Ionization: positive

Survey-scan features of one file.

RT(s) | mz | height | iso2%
251 | 331.036 | 1.1e1 | -
251 | 660.072 | 1.0e1 | -
251 | 110.020 | 8.1e0 | -
252 | 102.091 | 1.3e1 | -
252 | 181.050 | 5.5e1 | -
252 | 130.004 | 1.5e1 | -
252 | 112.956 | 1.1e1 | -
253 | 159.095 | 2.0e1 | -
253 | 171.985 | 8.1e0 | -
254 | 141.956 | 3.7e1 | -
254 | 757.193 | 2.2e1 | -
256 | 237.185 | 3.1e1 | -
256 | 157.998 | 2.7e1 | -
256 | 168.066 | 1.9e1 | -
257 | 110.013 | 1.3e1 | -
257 | 618.133 | 1.5e1 | -
257 | 487.021 | 1.1e1 | -
258 | 633.103 | 3.2e1 | -
258 | 636.216 | 2.0e1 | -
258 | 945.136 | 1.2e1 | -
258 | 1838.375 | 1.8e1 | -
258 | 633.121 | 1.8e1 | -
258 | 182.951 | 6.7e0 | -
259 | 1245.230 | 3.1e1 | -
260 | 611.145 | 2.6e1 | -
261 | 115.964 | 1.2e1 | -
261 | 159.966 | 1.1e1 | -
261 | 102.083 | 8.6e0 | -
261 | 117.932 | 8.1e0 | -
261 | 815.233 | 9.1e0 | -
262 | 158.000 | 2.6e1 | -
262 | 535.137 | 1.6e1 | -
262 | 102.013 | 1.7e1 | -
263 | 112.955 | 7.1e0 | -
263 | 130.963 | 4.4e1 | -
263 | 171.985 | 1.0e1 | -
263 | 110.017 | 9.1e0 | -
264 | 197.077 | 2.9e1 | -
264 | 755.163 | 2.9e1 | -
264 | 665.068 | 2.1e1 | -
264 | 105.036 | 1.8e1 | -
265 | 340.040 | 2.4e1 | -
265 | 841.104 | 4.0e1 | -
265 | 177.050 | 2.1e1 | -
265 | 802.164 | 2.0e1 | -
265 | 1071.177 | 9.1e0 | -
266 | 840.101 | 3.7e1 | -
266 | 626.420 | 3.2e1 | -
266 | 681.102 | 3.2e1 | -
266 | 649.127 | 2.8e1 | -
266 | 421.056 | 2.1e1 | -
266 | 1271.312 | 1.5e1 | -
268 | 804.066 | 1.1e1 | -
268 | 579.149 | 3.9e1 | -
269 | 110.014 | 1.4e1 | -
269 | 112.952 | 1.3e1 | -
270 | 158.001 | 2.8e1 | -
270 | 115.962 | 1.3e1 | -
270 | 128.952 | 4.3e1 | -
270 | 611.144 | 2.4e1 | -
270 | 177.050 | 9.1e0 | -
270 | 156.962 | 9.1e0 | -
271 | 771.187 | 3.7e1 | -
271 | 112.014 | 1.7e1 | -
271 | 801.204 | 4.8e1 | -
271 | 802.197 | 1.9e1 | -
271 | 149.952 | 6.1e0 | -
272 | 157.996 | 2.7e1 | -
272 | 130.008 | 1.7e1 | -
272 | 685.136 | 3.4e1 | -
272 | 171.993 | 1.0e1 | -
273 | 130.966 | 4.6e1 | -
273 | 593.134 | 2.5e1 | -
273 | 111.981 | 1.6e1 | -
274 | 597.173 | 2.3e1 | -
275 | 117.928 | 7.7e0 | -
276 | 128.950 | 4.7e1 | -
276 | 609.160 | 3.1e1 | -
277 | 347.163 | 3.8e1 | -
278 | 110.017 | 1.3e1 | -
279 | 128.948 | 4.4e1 | -
279 | 145.929 | 1.3e1 | -
279 | 186.956 | 3.1e1 | -
280 | 595.145 | 4.9e1 | -
280 | 538.219 | 4.7e1 | -
280 | 358.134 | 4.4e1 | -
280 | 143.041 | 7.1e0 | -
281 | 102.016 | 1.0e1 | -
281 | 130.001 | 9.7e0 | -
282 | 169.979 | 1.1e1 | -
283 | 128.951 | 4.2e1 | -
284 | 141.957 | 4.3e1 | -
284 | 102.011 | 1.3e1 | -
284 | 115.961 | 9.8e0 | -
284 | 114.971 | 7.1e0 | -
285 | 655.171 | 5.0e1 | -
285 | 546.032 | 1.1e1 | -
286 | 625.147 | 2.6e1 | -
286 | 577.133 | 2.7e1 | -
286 | 171.990 | 1.0e1 | -
287 | 141.958 | 4.1e1 | -
287 | 154.991 | 1.6e1 | -
287 | 153.015 | 7.9e0 | -
287 | 130.005 | 1.2e1 | -
288 | 186.954 | 2.8e1 | -
288 | 100.507 | 1.3e1 | -
288 | 156.964 | 8.4e0 | -
289 | 128.946 | 3.6e1 | -
289 | 112.011 | 1.6e1 | -
289 | 171.993 | 1.0e1 | -
290 | 110.018 | 1.1e1 | -
290 | 624.242 | 9.1e0 | -
290 | 102.013 | 1.7e1 | -
291 | 823.175 | 4.6e1 | -
291 | 429.066 | 2.2e1 | -
291 | 804.762 | 1.8e1 | -
292 | 1625.305 | 3.3e1 | -
292 | 856.128 | 2.9e1 | -
292 | 764.163 | 1.4e1 | -
292 | 800.179 | 3.7e1 | -
292 | 813.169 | 2.7e1 | -
292 | 414.058 | 1.9e1 | -
292 | 398.045 | 1.2e1 | -
293 | 155.002 | 7.1e0 | -
293 | 405.074 | 7.1e0 | -
293 | 793.181 | 5.1e1 | -
293 | 1594.317 | 3.8e1 | -
293 | 795.108 | 3.6e1 | -
293 | 648.062 | 3.0e1 | -
293 | 1596.306 | 2.7e1 | -
293 | 186.951 | 2.2e1 | -
294 | 159.968 | 1.0e1 | -
295 | 463.110 | 1.5e1 | -
295 | 341.127 | 8.1e0 | -
296 | 595.153 | 4.3e1 | -
296 | 463.121 | 2.2e1 | -
296 | 112.012 | 1.8e1 | -
297 | 677.172 | 2.0e1 | -
298 | 581.146 | 3.9e1 | -
298 | 112.963 | 8.7e0 | -
298 | 128.947 | 4.6e1 | -
299 | 182.186 | 5.7e1 | -
299 | 186.955 | 3.5e1 | -
299 | 157.998 | 3.2e1 | -
299 | 596.141 | 1.2e1 | -
300 | 111.017 | 4.6e1 | -
300 | 594.248 | 2.0e1 | -
300 | 111.516 | 1.0e1 | -
300 | 700.159 | 4.5e1 | -
300 | 115.962 | 1.4e1 | -
301 | 158.000 | 3.3e1 | -
301 | 154.992 | 1.5e1 | -
301 | 171.992 | 1.1e1 | -
302 | 671.177 | 4.7e1 | -
302 | 438.089 | 2.4e1 | -
302 | 493.120 | 2.2e1 | -
302 | 145.920 | 1.0e1 | -
302 | 139.023 | 6.1e0 | -
302 | 189.084 | 1.5e1 | -
302 | 819.371 | 1.2e1 | -
302 | 126.962 | 7.1e0 | -
303 | 331.080 | 2.4e1 | -
303 | 819.723 | 7.1e0 | -
303 | 449.095 | 6.1e0 | -
303 | 701.148 | 3.4e1 | -
303 | 111.981 | 1.8e1 | -
304 | 655.164 | 4.3e1 | -
306 | 579.147 | 3.7e1 | -
306 | 509.106 | 1.3e1 | -
306 | 478.097 | 8.8e0 | -
307 | 447.174 | 2.1e1 | -
307 | 145.923 | 1.1e1 | -
308 | 177.052 | 1.0e1 | -
308 | 102.007 | 1.2e1 | -
309 | 551.155 | 2.1e1 | -
309 | 114.964 | 9.1e0 | -
310 | 787.185 | 5.8e1 | -
310 | 139.990 | 9.1e0 | -
310 | 594.255 | 2.4e1 | -
311 | 158.001 | 2.7e1 | -
312 | 112.016 | 2.0e1 | -
313 | 111.977 | 1.4e1 | -
313 | 112.955 | 1.0e1 | -
313 | 130.965 | 5.9e1 | -
313 | 186.951 | 3.9e1 | -
313 | 115.964 | 1.2e1 | -
314 | 143.950 | 8.1e0 | -
314 | 143.029 | 9.1e0 | -
315 | 171.983 | 8.5e0 | -
315 | 416.265 | 8.1e0 | -
315 | 112.966 | 1.1e1 | -
316 | 354.085 | 4.8e1 | -
316 | 105.031 | 1.5e1 | -
316 | 523.216 | 1.1e1 | -
316 | 114.974 | 1.0e1 | -
317 | 163.036 | 9.1e0 | -
318 | 633.066 | 2.9e1 | -
318 | 634.056 | 1.6e1 | -
318 | 758.193 | 1.5e1 | -
318 | 587.076 | 7.7e0 | -
319 | 508.106 | 1.9e1 | -
319 | 522.232 | 3.5e1 | -
319 | 1009.183 | 3.1e1 | -
320 | 829.165 | 4.9e1 | -
320 | 143.954 | 1.4e1 | -
320 | 469.035 | 2.2e1 | -
322 | 191.140 | 3.3e1 | -
322 | 351.061 | 2.0e1 | -
322 | 266.057 | 1.0e1 | -
323 | 169.977 | 1.8e1 | -
323 | 110.014 | 1.4e1 | -
324 | 128.950 | 5.0e1 | -
325 | 141.957 | 4.8e1 | -
326 | 115.965 | 1.8e1 | -
326 | 112.954 | 1.1e1 | -
326 | 684.166 | 1.8e1 | -
327 | 102.091 | 1.3e1 | -
327 | 186.956 | 4.6e1 | -
328 | 182.993 | 8.8e0 | -
328 | 143.035 | 8.1e0 | -
329 | 112.015 | 2.3e1 | -
329 | 111.981 | 1.9e1 | -
329 | 142.961 | 6.1e0 | -
329 | 660.178 | 2.4e1 | -
329 | 145.925 | 1.2e1 | -
330 | 744.191 | 3.5e1 | -
330 | 635.084 | 1.5e1 | -
330 | 139.984 | 7.1e0 | -
330 | 186.952 | 4.0e1 | -
330 | 156.977 | 1.3e1 | -
331 | 114.969 | 1.5e1 | -
332 | 745.176 | 5.6e1 | -
332 | 773.210 | 1.5e1 | -
332 | 714.181 | 3.7e1 | -
332 | 491.101 | 1.8e1 | -
332 | 115.979 | 6.3e0 | -
333 | 736.201 | 2.1e1 | -
333 | 158.003 | 3.1e1 | -
333 | 130.007 | 1.9e1 | -
334 | 715.167 | 4.6e1 | -
334 | 117.934 | 8.1e0 | -
335 | 156.971 | 1.1e1 | -
336 | 100.505 | 1.0e1 | -
336 | 142.959 | 8.1e0 | -
337 | 115.964 | 1.6e1 | -
337 | 102.094 | 1.1e1 | -
338 | 159.967 | 1.4e1 | -
338 | 241.881 | 9.1e0 | -
338 | 111.017 | 5.7e1 | -
338 | 468.228 | 1.1e1 | -
339 | 719.198 | 5.7e1 | -
340 | 130.006 | 1.9e1 | -
340 | 803.203 | 3.0e1 | -
340 | 116.973 | 8.6e0 | -
341 | 113.961 | 5.1e1 | -
341 | 112.954 | 1.3e1 | -
342 | 102.009 | 1.2e1 | -
343 | 111.980 | 1.6e1 | -
343 | 741.182 | 5.6e1 | -
343 | 141.959 | 4.4e1 | -
343 | 139.982 | 1.5e1 | -
343 | 156.969 | 1.4e1 | -
344 | 169.977 | 1.5e1 | -
344 | 102.013 | 1.5e1 | -
344 | 100.506 | 1.4e1 | -
344 | 111.515 | 7.6e0 | -
345 | 159.965 | 1.4e1 | -
346 | 156.965 | 1.2e1 | -
346 | 128.949 | 5.0e1 | -
346 | 102.091 | 9.1e0 | -
347 | 111.984 | 2.6e1 | -
347 | 599.125 | 1.9e1 | -
348 | 157.999 | 3.3e1 | -
348 | 171.985 | 9.5e0 | -
348 | 154.996 | 1.6e1 | -
349 | 158.002 | 3.7e1 | -
349 | 331.075 | 2.2e1 | -
349 | 580.131 | 1.8e1 | -
349 | 130.010 | 1.0e1 | -
350 | 759.190 | 1.3e1 | -
351 | 110.017 | 2.2e1 | -
351 | 831.167 | 1.9e1 | -
351 | 165.985 | 6.1e0 | -
351 | 186.956 | 3.8e1 | -
351 | 115.964 | 1.7e1 | -
351 | 102.086 | 1.1e1 | -
351 | 208.940 | 8.1e0 | -
352 | 182.962 | 2.3e1 | -
352 | 1050.499 | 7.1e0 | -
352 | 569.119 | 1.3e1 | -
353 | 112.955 | 1.1e1 | -
353 | 493.126 | 1.0e1 | -
353 | 201.002 | 7.1e0 | -
354 | 775.188 | 1.2e1 | -
354 | 130.003 | 1.2e1 | -
355 | 1571.228 | 6.1e0 | -
356 | 139.038 | 3.3e1 | -
356 | 689.185 | 1.2e1 | -
357 | 159.963 | 1.2e1 | -
359 | 112.016 | 2.4e1 | -
359 | 141.957 | 4.5e1 | -
360 | 745.201 | 1.7e1 | -
360 | 140.999 | 9.1e0 | -
361 | 102.092 | 1.8e1 | -
361 | 102.012 | 1.7e1 | -
361 | 143.958 | 8.1e0 | -
362 | 171.993 | 1.5e1 | -
362 | 100.506 | 9.8e0 | -
363 | 111.981 | 2.3e1 | -
363 | 115.964 | 1.8e1 | -
363 | 100.509 | 1.6e1 | -
363 | 154.992 | 1.4e1 | -
364 | 169.974 | 1.3e1 | -
364 | 141.955 | 4.8e1 | -
364 | 130.006 | 1.8e1 | -
365 | 137.980 | 6.1e0 | -
366 | 331.075 | 1.7e1 | -
366 | 139.974 | 1.4e1 | -
366 | 128.949 | 5.9e1 | -
366 | 158.001 | 3.4e1 | -
366 | 156.965 | 1.1e1 | -
368 | 110.018 | 1.7e1 | -
369 | 817.212 | 6.9e0 | -
369 | 112.014 | 2.9e1 | -
370 | 114.965 | 1.6e1 | -
370 | 102.013 | 1.4e1 | -
370 | 143.042 | 8.1e0 | -
370 | 128.953 | 5.2e1 | -
371 | 493.115 | 6.1e0 | -
372 | 112.517 | 6.1e0 | -
373 | 186.955 | 4.6e1 | -
373 | 100.509 | 1.3e1 | -
373 | 342.303 | 4.5e1 | -
373 | 115.965 | 1.6e1 | -
373 | 171.147 | 7.1e0 | -
374 | 659.172 | 1.8e1 | -
374 | 111.979 | 1.6e1 | -
374 | 117.938 | 1.1e1 | -
374 | 557.153 | 4.8e1 | -
375 | 117.958 | 8.1e0 | -
376 | 111.518 | 8.1e0 | -
376 | 114.969 | 1.3e1 | -
376 | 139.987 | 1.1e1 | -
377 | 689.197 | 5.1e1 | -
377 | 115.962 | 1.9e1 | -
377 | 527.135 | 7.1e0 | -
378 | 689.188 | 5.9e1 | -
378 | 158.003 | 3.6e1 | -
380 | 169.978 | 1.3e1 | -
381 | 111.985 | 2.1e1 | -
381 | 100.010 | 8.1e0 | -
382 | 731.216 | 8.3e0 | -
382 | 141.958 | 5.7e1 | -
382 | 457.108 | 2.0e1 | -
382 | 102.016 | 1.8e1 | -
383 | 102.089 | 1.1e1 | -
383 | 156.970 | 1.7e1 | -
383 | 100.507 | 1.5e1 | -
384 | 142.964 | 8.1e0 | -
384 | 186.954 | 3.9e1 | -
384 | 743.201 | 1.5e1 | -
385 | 802.211 | 5.4e1 | -
385 | 811.266 | 2.3e1 | -
385 | 272.102 | 1.9e1 | -
385 | 844.222 | 1.2e1 | -
385 | 826.286 | 1.0e1 | -
385 | 778.213 | 5.2e1 | -
385 | 810.248 | 4.9e1 | -
385 | 177.049 | 3.0e1 | -
385 | 806.185 | 2.0e1 | -
385 | 806.671 | 1.6e1 | -
385 | 808.211 | 1.2e1 | -
386 | 117.926 | 7.5e0 | -
387 | 114.970 | 1.1e1 | -
387 | 116.973 | 8.8e0 | -
387 | 143.951 | 8.7e0 | -
389 | 117.956 | 1.3e1 | -
389 | 111.518 | 7.1e0 | -
389 | 241.883 | 1.1e1 | -
389 | 258.892 | 9.1e0 | -
390 | 669.184 | 9.1e0 | -
391 | 102.084 | 9.6e0 | -
391 | 184.975 | 7.1e0 | -
391 | 143.036 | 8.7e0 | -
391 | 187.953 | 6.2e0 | -
392 | 112.017 | 2.4e1 | -
392 | 156.963 | 1.0e1 | -
392 | 113.012 | 7.1e0 | -
393 | 112.959 | 1.7e1 | -
393 | 130.963 | 5.6e1 | -
394 | 169.976 | 1.8e1 | -
395 | 154.993 | 1.8e1 | -
395 | 149.953 | 6.8e0 | -
397 | 111.516 | 7.1e0 | -
397 | 141.000 | 6.6e0 | -
398 | 102.091 | 1.1e1 | -
399 | 115.967 | 1.6e1 | -
399 | 171.992 | 1.5e1 | -
401 | 110.016 | 2.4e1 | -
401 | 100.507 | 1.5e1 | -
